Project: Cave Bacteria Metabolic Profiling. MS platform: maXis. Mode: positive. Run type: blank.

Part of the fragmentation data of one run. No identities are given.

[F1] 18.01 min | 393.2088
393.2066 <1.00>  376.1397 <0.15>  365.8902 <0.14>  221.1587 <0.14>  205.0648 <0.15>  159.9632 <0.15>  150.0508 <0.13>  150.0237 <0.15>  128.0345 <0.15>  121.1042 <0.14>

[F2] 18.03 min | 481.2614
481.2617 <1.00>  471.2034 <0.09>  465.2762 <0.10>  278.2258 <0.10>  231.9047 <0.10>  227.1017 <0.09>  226.0723 <0.10>  174.0897 <0.12>  172.0945 <0.18>  151.0748 <0.09>

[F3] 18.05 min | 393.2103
393.2092 <1.00>  330.1038 <0.12>  309.2093 <0.10>  270.0605 <0.10>  231.0730 <0.10>  223.0905 <0.10>  215.1782 <0.10>  198.0861 <0.10>  166.9108 <0.14>  149.0196 <0.14>

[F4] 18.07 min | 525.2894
525.2897 <1.00>  523.2859 <0.12>  451.8384 <0.08>  346.0750 <0.08>  262.2003 <0.08>  202.8594 <0.09>  173.1065 <0.10>  172.0954 <0.11>  146.9667 <0.09>  101.0603 <0.08>

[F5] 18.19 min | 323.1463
323.1466 <1.00>  308.0324 <0.48>  291.0223 <0.14>  290.0198 <0.34>  278.0232 <0.28>  260.0105 <0.51>  251.1239 <0.34>  245.9956 <0.20>  242.7229 <0.14>  230.0014 <0.17>

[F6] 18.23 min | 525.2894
525.2850 <1.00>  523.4858 <0.11>  397.0439 <0.09>  331.1772 <0.10>  312.0524 <0.08>  295.1466 <0.09>  274.0835 <0.09>  264.9303 <0.09>  254.0974 <0.08>  158.0483 <0.09>

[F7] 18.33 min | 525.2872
525.2879 <1.00>  402.9836 <0.10>  337.2350 <0.08>  254.0993 <0.08>  254.0598 <0.10>  215.0995 <0.09>  212.0862 <0.09>  201.0458 <0.08>  191.0190 <0.08>  172.1000 <0.08>

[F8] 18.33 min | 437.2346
437.2352 <1.00>  429.3507 <0.12>  381.1025 <0.11>  298.2865 <0.12>  198.0693 <0.10>  191.2168 <0.12>  172.0945 <0.11>  164.9279 <0.14>  125.0605 <0.11>  95.0844 <0.11>

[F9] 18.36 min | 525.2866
525.2891 <1.00>  468.9622 <0.09>  301.1418 <0.12>  289.1432 <0.09>  236.1650 <0.09>  232.1075 <0.11>  172.0977 <0.11>  158.0766 <0.09>  154.9400 <0.08>  113.0547 <0.09>

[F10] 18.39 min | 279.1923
262.1680 <0.10>  233.0838 <0.11>  232.0925 <0.10>  189.1034 <0.14>  159.1070 <0.10>  155.0811 <0.15>  150.0250 <0.10>  149.0575 <0.10>  149.0211 <1.00>  121.0222 <0.10>

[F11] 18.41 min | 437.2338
437.2343 <1.00>  413.7566 <0.09>  381.2148 <0.09>  279.0419 <0.11>  228.0401 <0.09>  159.1121 <0.09>  157.1001 <0.09>  153.0627 <0.09>  137.1267 <0.09>  123.0810 <0.10>

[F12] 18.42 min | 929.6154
929.6120 <1.00>  927.6184 <0.10>  768.5621 <0.08>  767.5444 <0.08>  679.1013 <0.08>  537.4030 <0.08>  421.7195 <0.08>  390.1975 <0.08>  283.0943 <0.09>  226.9877 <0.08>
